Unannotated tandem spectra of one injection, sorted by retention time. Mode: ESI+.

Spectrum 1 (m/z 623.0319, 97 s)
269.9313[59]
289.9411[68]
329.9567[71]
331.9511[137]
351.9592[80]
353.9549[63]
393.9681[243]
395.9644[69]
413.9771[166]
415.9713[130]
455.9855[194]
457.9775[75]
475.9934[223]
477.9883[385]
540.0073[1000]
541.0087[120]
558.0173[322]
623.0306[817]

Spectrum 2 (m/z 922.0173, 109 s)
272.0226[31]
489.9990[32]
565.9065[32]
565.9662[52]
581.0058[32]
677.9874[38]
922.0137[1000]

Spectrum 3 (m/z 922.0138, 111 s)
221.0641[51]
308.9206[54]
479.9898[61]
644.0203[74]
677.9527[51]
790.0042[81]
919.0125[51]
922.0186[1000]

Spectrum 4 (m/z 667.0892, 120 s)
268.0607[32]
415.9763[42]
460.5317[34]
477.9987[43]
478.9925[29]
539.9984[95]
593.9812[28]
603.9493[27]
621.8646[39]
621.9413[115]
622.0294[1000]
623.0296[153]
624.0396[62]

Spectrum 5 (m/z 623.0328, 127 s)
269.9351[59]
287.9495[59]
289.9434[74]
331.9529[149]
351.9540[65]
353.9568[64]
393.9692[301]
413.9770[194]
415.9730[149]
455.9884[218]
457.9815[68]
475.9913[268]
477.9888[373]
478.9866[64]
540.0066[1000]
541.0138[112]
558.0197[338]
623.0338[858]

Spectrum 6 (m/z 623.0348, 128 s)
289.9451[93]
290.9275[72]
329.9568[66]
331.9513[151]
351.9531[109]
353.9541[67]
393.9695[232]
413.9773[165]
415.9722[223]
455.9895[260]
457.9789[79]
475.9904[257]
477.9878[455]
478.9854[89]
540.0067[1000]
541.0090[132]
558.0174[362]
623.0303[946]

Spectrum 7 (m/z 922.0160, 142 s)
184.0160[50]
301.0758[56]
420.1287[53]
421.0939[46]
421.1192[48]
438.0577[56]
438.1184[163]
454.0306[45]
463.0536[48]
538.0534[47]
748.9789[46]
922.0233[1000]

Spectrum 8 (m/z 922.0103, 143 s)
142.0843[47]
300.0869[106]
327.1501[46]
330.1001[45]
398.1190[42]
420.1004[55]
438.1187[60]
454.0712[49]
623.0295[42]
922.0134[1000]

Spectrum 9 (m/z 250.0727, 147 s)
117.0365[51]
123.0878[53]
130.0256[72]
134.0612[64]
134.9736[54]
156.0845[52]
172.0452[108]
190.0505[1000]
191.0510[232]
207.0408[129]
218.0060[104]
218.0419[605]
219.0447[157]
222.9612[73]

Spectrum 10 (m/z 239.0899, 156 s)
117.0673[54]
119.0843[542]
120.0844[116]
123.0719[30]
132.0568[47]
137.0963[52]
147.0362[45]
147.0785[1000]
148.0831[187]
165.0881[95]
166.0008[100]
175.0744[339]
176.0815[82]
193.0875[109]
193.9990[31]
203.0717[49]
212.0099[59]
213.0138[25]

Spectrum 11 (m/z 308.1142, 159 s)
95.0482[56]
95.0862[106]
109.0976[328]
123.0797[243]
124.0887[88]
126.0179[261]
137.0967[1000]
138.1034[132]
147.0766[105]
151.0099[63]
165.0560[58]
165.0884[514]
183.9968[80]
204.0340[78]
221.0737[60]
228.1153[67]
241.1088[60]
248.0505[67]

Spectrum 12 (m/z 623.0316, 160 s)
287.9487[62]
289.9388[86]
331.9519[127]
351.9620[100]
353.9579[69]
393.9662[260]
413.9753[153]
415.9725[177]
455.9867[256]
457.9831[69]
475.9919[260]
477.9897[527]
478.9790[93]
540.0049[1000]
541.0078[131]
558.0128[402]
559.0142[75]
623.0292[950]

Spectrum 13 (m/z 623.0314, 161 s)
269.9373[64]
287.9496[56]
289.9427[75]
331.9537[131]
351.9611[101]
352.9446[51]
393.9703[308]
413.9766[154]
415.9732[157]
455.9888[190]
457.9854[68]
475.9926[266]
477.9904[434]
478.9811[51]
540.0046[1000]
541.0104[144]
558.0190[361]
623.0325[961]

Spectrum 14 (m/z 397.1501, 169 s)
96.0834[28]
153.0294[36]
175.0772[50]
178.0888[26]
199.9874[49]
265.1124[31]
266.0971[51]
268.1049[97]
269.0706[56]
284.0983[243]
285.1031[47]
299.0958[28]
300.0929[48]
312.0970[1000]
313.0993[220]
353.1544[33]
369.1536[25]
397.1494[119]

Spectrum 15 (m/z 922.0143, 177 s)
149.0265[45]
226.0480[45]
248.1026[47]
255.1030[51]
301.0620[49]
303.0872[50]
333.9709[49]
381.1229[54]
397.1366[44]
398.1114[86]
418.0986[44]
432.0904[64]
451.1688[44]
550.0897[45]
747.2885[44]
789.9905[66]
828.1802[45]
922.0129[1000]

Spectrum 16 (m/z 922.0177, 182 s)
261.2042[43]
296.1467[48]
352.1265[52]
401.1407[42]
634.0878[45]
635.0912[41]
766.1029[40]
789.9871[104]
793.1659[40]
922.0099[1000]

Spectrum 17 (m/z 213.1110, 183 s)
95.0512[48]
109.0626[217]
111.0418[53]
121.1023[111]
125.0737[45]
133.0624[38]
135.0777[42]
137.0576[1000]
138.0643[170]
139.0732[101]
139.1030[39]
149.0938[57]
151.0709[102]
153.1222[42]
167.9878[41]
170.0786[47]
177.0870[45]
184.0573[40]

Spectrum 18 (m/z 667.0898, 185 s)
156.0822[64]
179.1173[48]
183.1014[41]
207.0736[50]
218.0536[53]
325.0817[40]
347.1057[43]
366.3445[49]
383.1234[40]
389.9802[40]
415.9757[64]
527.6394[48]
539.9656[65]
540.0131[101]
568.1952[49]
622.0267[1000]
623.0305[124]
624.0511[46]

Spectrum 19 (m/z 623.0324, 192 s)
289.9408[75]
291.9349[60]
329.9624[61]
331.9496[169]
351.9577[84]
393.9722[242]
395.9671[62]
413.9777[159]
415.9727[161]
455.9885[255]
457.9834[74]
475.9924[272]
477.9882[447]
478.9827[73]
540.0052[1000]
541.0123[165]
558.0135[382]
623.0293[970]

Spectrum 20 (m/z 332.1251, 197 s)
135.1137[61]
138.0868[83]
140.0822[68]
149.0950[69]
163.1095[104]
176.0809[917]
177.0777[102]
182.1260[83]
190.0812[59]
196.1401[91]
204.1107[54]
218.1306[252]
219.1341[1000]
220.1105[65]
220.1387[280]
300.0957[385]
301.0867[64]
332.1257[134]

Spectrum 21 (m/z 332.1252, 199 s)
105.0687[41]
149.0593[45]
153.0861[58]
154.1007[52]
162.0652[41]
163.0789[41]
165.0925[57]
176.0808[925]
177.0801[98]
182.1229[35]
196.1413[93]
204.1154[102]
218.1273[146]
219.1363[1000]
220.1370[258]
300.1024[304]
301.1003[49]
332.1207[94]

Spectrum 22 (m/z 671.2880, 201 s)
126.0192[131]
133.0997[28]
147.1147[235]
151.1150[41]
165.1267[136]
175.1096[194]
176.1162[38]
191.1081[36]
193.0591[41]
193.1208[1000]
194.1252[95]
211.1309[52]
318.1350[427]
319.1323[79]
320.1295[35]
336.1426[277]
337.1487[52]
623.0188[43]

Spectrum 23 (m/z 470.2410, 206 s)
126.0053[83]
144.1040[106]
145.0470[285]
147.9957[146]
175.0854[100]
204.1250[86]
218.0409[110]
229.1561[100]
354.1588[115]
370.0771[83]
370.1331[543]
371.1422[129]
372.2721[1000]
373.1876[89]
373.2649[190]
376.1372[239]
388.1505[218]
390.2818[311]

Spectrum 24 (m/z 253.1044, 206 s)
115.0563[21]
117.0690[24]
119.0843[357]
120.0645[48]
132.0571[59]
145.1030[24]
147.0432[59]
147.0785[1000]
148.0831[139]
164.0811[28]
175.0249[22]
175.0726[368]
176.0755[87]
187.0399[22]
196.1435[28]
203.0688[64]
205.0997[35]
220.1444[30]

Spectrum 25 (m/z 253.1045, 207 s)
96.0780[27]
100.0554[21]
103.0531[27]
117.0648[37]
119.0832[300]
120.0875[29]
132.0558[60]
135.0840[35]
145.1013[35]
147.0422[54]
147.0787[1000]
148.0833[140]
149.0840[36]
175.0769[303]
176.0812[31]
177.0952[27]
203.0595[44]
220.1555[30]

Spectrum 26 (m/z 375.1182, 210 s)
145.0762[103]
149.0992[64]
231.0746[85]
245.0543[77]
274.9919[65]
275.0677[441]
277.0738[103]
287.0280[82]
290.0548[506]
291.0436[95]
303.0565[540]
304.0694[1000]
305.0202[72]
305.0812[68]
329.1060[124]
347.0825[113]
347.1207[537]
348.1187[89]

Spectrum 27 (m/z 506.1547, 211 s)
102.0605[32]
197.1253[32]
209.0999[30]
251.0805[75]
252.0635[30]
253.0966[30]
279.0767[210]
281.0956[37]
296.0373[35]
297.0269[53]
297.0839[491]
298.0905[128]
325.0795[1000]
326.0871[159]
327.0726[37]
370.1318[119]
376.0551[28]
388.1509[42]

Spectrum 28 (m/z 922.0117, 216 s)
126.0230[36]
127.0930[36]
129.0935[40]
194.0518[47]
228.1039[37]
256.1208[36]
366.0989[38]
376.1518[59]
384.1795[38]
393.2029[49]
452.2515[37]
496.1128[39]
524.3977[125]
526.2258[59]
533.1762[62]
789.9731[42]
849.3137[37]
922.0144[1000]

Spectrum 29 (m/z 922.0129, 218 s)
111.0767[56]
158.1250[65]
197.1350[86]
213.0949[71]
229.1162[67]
259.0913[63]
260.1877[55]
343.1721[56]
354.1558[78]
372.1806[73]
380.1135[54]
404.0671[56]
491.1833[55]
524.3468[62]
524.3816[82]
828.2729[57]
875.8276[54]
922.0138[1000]

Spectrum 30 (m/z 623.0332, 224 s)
204.9738[55]
287.9468[53]
289.9409[96]
331.9542[164]
351.9578[100]
353.9554[57]
373.9633[60]
393.9665[215]
413.9776[178]
415.9719[164]
455.9847[168]
475.9929[274]
477.9871[440]
478.9793[54]
540.0048[1000]
541.0112[128]
558.0200[310]
623.0312[980]

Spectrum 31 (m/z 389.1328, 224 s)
149.0210[203]
273.0890[116]
275.0688[165]
277.0844[123]
289.0839[281]
290.0529[229]
291.1003[135]
303.0604[238]
304.0663[1000]
305.0714[274]
317.0805[355]
318.0822[822]
319.0798[218]
343.1211[126]
361.0790[128]
361.1330[474]
362.1329[127]
389.1359[577]

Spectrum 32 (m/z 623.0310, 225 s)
269.9356[63]
287.9447[58]
329.9603[58]
331.9540[117]
351.9564[128]
353.9521[66]
393.9670[198]
413.9720[152]
415.9703[174]
455.9857[239]
457.9806[78]
475.9919[260]
477.9888[405]
540.0052[978]
541.0067[121]
546.3718[107]
558.0155[347]
623.0329[1000]

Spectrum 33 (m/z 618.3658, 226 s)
104.0684[115]
161.1321[73]
289.9420[59]
331.9540[93]
351.9592[65]
353.9546[61]
381.3058[59]
393.9699[188]
413.9693[170]
415.9762[136]
455.9871[230]
457.9834[84]
475.9954[288]
477.9895[436]
538.4081[808]
539.4180[358]
540.0017[1000]
558.0167[364]

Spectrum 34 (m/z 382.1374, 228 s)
109.0907[40]
135.0766[28]
206.0455[30]
233.0791[69]
260.1125[35]
261.0748[179]
262.0817[74]
268.1459[36]
275.0805[47]
276.0958[54]
293.0669[1000]
294.0692[185]
294.1059[92]
308.0921[150]
309.0987[30]
322.1061[673]
323.1114[142]
380.1352[33]

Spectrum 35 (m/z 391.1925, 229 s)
107.0272[54]
121.0943[57]
135.1194[54]
137.0953[156]
149.0190[129]
152.0989[51]
159.1179[55]
161.1293[113]
179.1394[1000]
180.1432[223]
191.1021[83]
197.1523[387]
215.1552[84]
219.1714[93]
247.1640[151]
298.2200[63]
316.2334[54]
389.2130[78]

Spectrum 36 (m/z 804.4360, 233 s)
187.1449[145]
197.1260[151]
215.1427[178]
225.1222[791]
226.1270[194]
243.1328[985]
244.1345[164]
312.1484[281]
326.1710[841]
330.1667[460]
331.1703[134]
344.1782[402]
441.2021[1000]
442.2061[289]
443.2443[126]
459.2023[769]
460.1989[199]
572.2899[361]

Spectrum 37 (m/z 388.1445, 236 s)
126.0200[153]
148.0034[121]
163.1502[68]
223.9798[86]
241.9990[101]
243.1661[62]
269.1418[50]
327.0809[95]
328.1164[73]
352.1280[53]
356.1191[50]
370.0613[57]
370.1380[1000]
371.1353[137]
372.1236[53]
372.1543[75]
386.1259[82]
388.1473[898]

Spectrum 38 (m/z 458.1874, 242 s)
95.0836[87]
109.0958[53]
123.1160[95]
126.0205[1000]
128.0193[61]
137.1273[109]
161.1306[88]
193.1962[83]
217.1972[102]
235.2017[306]
236.2031[68]
253.2136[107]
254.2195[59]
360.2175[77]
374.2874[88]
375.2907[152]
378.2316[388]
379.2359[83]

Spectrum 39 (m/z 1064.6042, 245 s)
415.3198[51]
433.3275[72]
462.2659[734]
463.2690[229]
464.2661[74]
480.2762[797]
481.2808[222]
482.2761[73]
498.2873[1000]
499.2903[317]
500.2909[85]
516.2982[805]
517.3018[221]
518.2985[64]
984.6483[472]
985.6519[305]
986.6548[115]
1064.6080[80]

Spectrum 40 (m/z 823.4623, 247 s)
397.3083[100]
415.3185[899]
416.3221[256]
417.3235[46]
433.3287[1000]
434.3326[300]
435.3342[52]
451.3403[171]
452.3442[50]
469.3501[125]
470.3541[42]
495.2759[126]
496.2777[40]
513.2859[206]
514.2889[67]
531.2959[92]
549.3076[88]
550.3115[33]

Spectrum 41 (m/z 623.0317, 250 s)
289.9412[73]
331.9519[111]
333.9498[45]
351.9608[80]
353.9516[47]
393.9692[228]
395.9666[45]
413.9745[150]
415.9730[133]
455.9862[206]
457.9814[61]
475.9916[236]
477.9894[357]
540.0059[1000]
541.0079[112]
558.0167[312]
559.0186[45]
623.0314[976]

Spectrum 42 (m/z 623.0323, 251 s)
269.9370[42]
289.9410[66]
290.9276[42]
331.9527[103]
351.9604[84]
353.9525[46]
393.9695[213]
413.9760[115]
415.9716[132]
455.9854[175]
457.9802[50]
475.9936[194]
477.9893[343]
478.9820[43]
540.0055[1000]
541.0096[102]
558.0157[318]
623.0310[966]

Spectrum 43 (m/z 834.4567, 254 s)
397.3088[114]
415.3196[883]
416.3224[289]
433.3283[1000]
434.3355[312]
451.3398[235]
469.3510[376]
470.3558[136]
473.3224[356]
474.3275[92]
486.3762[162]
491.3333[439]
492.3371[156]
495.2750[105]
513.2864[154]
549.3025[89]
566.3314[192]
571.2905[216]

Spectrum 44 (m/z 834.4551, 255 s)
397.3110[91]
415.3189[963]
416.3242[288]
433.3299[1000]
434.3318[256]
451.3409[242]
469.3532[405]
470.3553[142]
473.3234[364]
486.3762[138]
491.3336[446]
492.3397[129]
495.2809[111]
513.2858[176]
531.2956[91]
549.3090[96]
566.3333[176]
571.2903[243]

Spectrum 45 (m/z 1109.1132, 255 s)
415.3194[564]
433.3300[1000]
434.3311[297]
451.3391[403]
469.3506[553]
473.3232[215]
491.3314[243]
513.2898[405]
549.3085[300]
566.3340[658]
571.2923[436]
937.7015[580]
938.7068[330]
1017.6589[884]
1018.6655[519]
1019.6633[205]
1039.6449[458]
1040.6427[294]

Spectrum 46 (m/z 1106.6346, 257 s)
415.3201[604]
433.3293[1000]
434.3306[294]
451.3412[465]
469.3511[560]
486.3775[240]
513.2887[445]
531.2994[237]
549.3113[347]
566.3362[652]
571.2930[396]
937.6980[678]
938.7052[343]
1017.6570[944]
1018.6633[629]
1019.6660[294]
1039.6450[541]
1040.6447[321]

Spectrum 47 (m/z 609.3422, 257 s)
141.0900[44]
159.1018[78]
199.1470[36]
213.1608[43]
215.1795[52]
253.1915[187]
255.2098[38]
281.2256[91]
287.2006[34]
379.2972[95]
380.2986[42]
397.3093[361]
398.3119[72]
415.3169[1000]
416.3221[312]
417.3186[65]
433.3326[308]
434.3336[135]

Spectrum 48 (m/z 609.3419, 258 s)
159.1004[77]
199.1476[42]
213.1628[51]
215.1836[41]
227.1799[49]
253.1928[271]
254.1986[57]
281.2251[66]
349.2845[39]
361.2818[56]
379.2908[111]
397.2300[38]
397.3062[337]
398.3126[120]
415.3186[1000]
416.3223[273]
433.3260[428]
434.3380[114]

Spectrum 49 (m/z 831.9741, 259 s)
397.3078[107]
415.3193[867]
416.3188[198]
433.3288[1000]
434.3333[266]
451.3409[213]
469.3520[398]
470.3530[136]
473.3216[342]
474.3291[88]
486.3778[139]
491.3332[455]
492.3361[120]
495.2729[97]
513.2861[190]
531.2936[92]
566.3365[137]
571.2939[226]

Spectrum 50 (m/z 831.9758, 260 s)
397.3086[98]
415.3191[891]
416.3203[234]
433.3296[1000]
434.3306[261]
451.3405[239]
469.3514[429]
470.3548[109]
473.3222[388]
474.3263[93]
486.3787[156]
491.3326[536]
492.3375[129]
495.2715[120]
513.2861[174]
549.3093[120]
566.3397[157]
571.2902[251]

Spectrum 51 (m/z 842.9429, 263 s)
397.3095[77]
415.3178[1000]
416.3192[294]
433.3273[852]
434.3322[279]
451.3403[152]
469.3510[248]
473.3261[349]
474.3256[110]
486.3764[127]
491.3328[598]
492.3370[159]
513.2863[151]
549.3109[82]
566.3367[187]
571.2894[216]
572.2971[70]
587.2545[94]

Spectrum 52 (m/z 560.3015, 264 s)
141.0876[34]
165.0693[50]
253.1916[87]
281.2294[28]
361.2830[28]
379.3017[85]
397.3041[140]
398.3084[50]
415.3131[457]
416.3175[156]
417.3325[41]
433.3304[188]
434.3270[49]
473.3244[406]
474.3246[152]
491.3329[1000]
492.3372[320]
493.3411[64]

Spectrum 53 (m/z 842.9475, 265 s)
397.3120[103]
415.3205[1000]
416.3216[260]
433.3304[952]
434.3326[263]
451.3307[99]
469.3516[175]
470.3561[84]
473.3244[399]
474.3261[135]
486.3810[139]
491.3329[554]
492.3370[167]
495.2752[85]
513.2811[147]
549.3102[91]
566.3297[165]
571.2897[293]

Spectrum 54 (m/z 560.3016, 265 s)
159.1014[47]
165.0674[67]
215.1783[41]
253.1929[124]
379.2893[59]
397.3104[229]
398.3084[49]
415.3161[540]
416.3248[134]
433.3311[196]
434.3157[81]
473.3210[435]
474.3295[82]
475.3247[69]
482.3556[89]
491.2307[41]
491.3333[1000]
492.3389[281]

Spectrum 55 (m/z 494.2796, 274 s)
95.0830[41]
97.1028[49]
109.0987[124]
123.1131[85]
137.1325[81]
144.1013[45]
159.1146[57]
161.1338[60]
193.1952[104]
211.2044[64]
235.2036[58]
253.1971[77]
337.2375[48]
396.3153[50]
397.3077[70]
414.3167[1000]
415.3225[272]
416.3176[41]

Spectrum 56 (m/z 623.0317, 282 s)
287.9468[39]
289.9428[60]
331.9523[95]
351.9601[90]
353.9538[47]
373.9614[41]
393.9688[214]
395.9648[41]
413.9743[144]
415.9699[127]
455.9857[181]
457.9794[56]
475.9941[228]
477.9890[387]
540.0065[1000]
541.0060[112]
558.0180[301]
623.0311[994]

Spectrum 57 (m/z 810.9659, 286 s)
381.3143[108]
399.3239[1000]
400.3259[315]
415.3100[124]
417.3354[671]
418.3307[175]
433.3293[131]
435.3397[110]
453.3615[124]
457.3277[491]
458.3299[131]
475.3398[651]
476.3391[233]
479.2795[327]
497.2928[361]
498.2909[111]
555.2958[385]
556.2988[170]

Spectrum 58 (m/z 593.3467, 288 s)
159.1187[112]
215.1822[104]
223.0642[84]
241.1962[96]
253.1885[246]
254.2001[81]
321.2730[88]
339.2865[236]
363.3024[73]
381.3137[447]
382.3300[168]
399.2153[107]
399.3270[1000]
400.3282[300]
417.3334[237]
418.3399[127]
461.2496[86]
479.2897[97]

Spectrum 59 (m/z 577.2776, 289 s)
142.9395[208]
145.0529[27]
145.0650[32]
155.0808[26]
173.0911[23]
177.0148[32]
177.0322[23]
199.0725[45]
201.1678[27]
382.3346[26]
424.7967[65]
457.3281[67]
458.3143[31]
475.3390[40]
478.2800[26]
571.2643[44]
575.2517[60]
577.2762[1000]

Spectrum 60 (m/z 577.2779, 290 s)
99.0543[22]
107.0815[18]
142.9367[180]
145.0580[29]
177.0324[45]
213.1635[18]
363.3073[21]
382.3139[21]
425.3443[22]
457.3270[59]
461.3099[20]
475.3482[25]
556.2610[18]
573.2585[19]
574.2968[33]
575.1932[24]
575.2618[46]
577.2796[1000]

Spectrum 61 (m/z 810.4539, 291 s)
381.3145[170]
399.3210[903]
400.3232[463]
415.3095[284]
417.3351[636]
418.3073[188]
418.3425[260]
433.3355[163]
439.3081[214]
457.3202[569]
475.3367[1000]
476.3446[208]
479.2853[557]
480.2881[185]
497.2938[751]
498.2934[337]
515.3011[167]
555.2938[523]

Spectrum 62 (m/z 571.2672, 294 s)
137.0363[127]
379.2963[120]
453.3329[134]
457.3295[146]
471.3355[118]
473.3206[410]
474.3275[125]
475.3404[364]
476.3366[97]
489.3558[314]
490.3503[90]
491.3347[1000]
492.3394[286]
515.3404[363]
516.3352[162]
553.2494[97]
569.2466[414]
571.2608[948]

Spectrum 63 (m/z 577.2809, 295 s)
99.0548[69]
131.0888[47]
142.9361[213]
145.0573[95]
177.0197[62]
213.1642[42]
251.1733[51]
253.1980[164]
265.1404[52]
267.2065[44]
282.2202[47]
349.2641[51]
381.3121[62]
399.2640[116]
504.3030[48]
575.1577[43]
575.2584[312]
577.2729[1000]

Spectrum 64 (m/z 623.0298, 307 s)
289.9394[107]
331.9500[141]
351.9567[87]
353.9622[73]
393.9691[260]
395.3310[65]
413.9758[158]
415.9720[206]
455.9857[238]
457.9817[59]
475.9912[235]
477.9867[412]
478.9966[64]
540.0055[1000]
541.0064[125]
558.0164[390]
559.0239[55]
623.0295[962]

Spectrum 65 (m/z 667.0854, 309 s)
113.0201[30]
141.0153[31]
155.0333[31]
187.1107[29]
217.0638[37]
238.9937[27]
240.0468[22]
329.9604[29]
339.2980[25]
352.9554[28]
393.9771[26]
457.3291[29]
477.9782[33]
540.0104[106]
558.0230[35]
622.0289[1000]
623.0281[136]
624.0148[31]

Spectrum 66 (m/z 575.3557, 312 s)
121.1005[192]
127.1101[231]
135.1148[351]
147.1128[195]
159.1116[270]
161.1318[260]
187.1464[212]
199.1470[270]
201.1641[214]
213.1637[562]
253.1958[315]
295.2391[301]
363.3021[258]
381.3138[1000]
382.3132[199]
399.3198[210]
407.3249[246]
425.3422[233]

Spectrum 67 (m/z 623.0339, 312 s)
197.1315[81]
331.9500[86]
351.9564[121]
361.2881[67]
379.2955[489]
393.9707[258]
397.3061[426]
413.9748[145]
415.3131[90]
415.9708[145]
455.9822[194]
475.9931[263]
477.9886[369]
540.0073[1000]
540.9998[102]
558.0106[294]
573.3422[158]
623.0310[921]

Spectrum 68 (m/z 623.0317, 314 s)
127.1078[75]
197.1323[151]
331.9556[120]
351.9589[73]
379.2971[539]
393.9691[223]
397.3076[503]
413.9781[112]
415.3190[123]
415.9724[167]
455.9846[222]
475.9898[194]
477.9885[395]
540.0047[1000]
541.0073[129]
558.0162[276]
573.3428[175]
623.0311[946]

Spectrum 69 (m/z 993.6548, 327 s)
141.0171[448]
159.0289[238]
177.0372[109]
327.2474[100]
365.3112[229]
366.3138[110]
383.3284[1000]
384.3264[296]
385.3273[132]
401.3381[165]
461.2599[133]
463.2892[511]
464.2813[232]
479.2820[135]
481.2910[945]
482.2986[468]
483.2794[111]
516.2930[102]

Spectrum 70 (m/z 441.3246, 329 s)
95.0837[295]
108.0897[377]
145.1076[360]
157.1017[310]
171.1180[373]
185.1298[535]
213.1565[315]
239.1819[363]
241.1917[405]
242.1922[390]
253.1889[725]
255.2032[343]
308.2383[417]
310.2672[308]
349.2875[938]
350.2952[812]
368.3041[380]
441.3307[1000]

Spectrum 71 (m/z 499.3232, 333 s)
109.0996[67]
133.1018[46]
157.0121[45]
163.0007[191]
181.0174[57]
184.0709[372]
185.0754[182]
186.0767[73]
199.0188[316]
200.0258[62]
217.0319[990]
218.0328[72]
321.2726[202]
323.2889[1000]
324.2958[160]
326.3115[52]
359.2556[76]
499.3233[76]

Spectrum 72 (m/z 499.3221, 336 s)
157.0111[20]
162.9957[44]
181.0092[22]
184.0760[51]
199.0191[333]
200.0251[43]
217.0309[136]
323.2892[1000]
324.2932[174]
325.2975[39]
365.3030[25]
499.3210[102]

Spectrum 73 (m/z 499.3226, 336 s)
162.9987[61]
181.0073[44]
184.0730[26]
199.0213[344]
217.0274[81]
323.2906[1000]
324.2939[153]
325.2977[27]
365.3090[22]
481.3102[26]
499.3216[112]

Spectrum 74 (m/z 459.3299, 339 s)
95.0110[35]
95.0832[37]
97.0968[31]
109.1001[32]
111.1144[55]
121.0992[23]
137.1291[23]
141.0168[301]
142.0195[26]
147.1122[27]
149.1306[40]
159.0284[23]
161.1294[45]
171.1136[34]
199.1468[23]
417.2306[33]
457.1858[31]
457.2889[1000]

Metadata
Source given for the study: animalia
Instrument: maXis
Preparation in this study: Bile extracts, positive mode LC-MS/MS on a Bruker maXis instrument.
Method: positive mode LC-MS/MS, maXis
Material: bile
Project: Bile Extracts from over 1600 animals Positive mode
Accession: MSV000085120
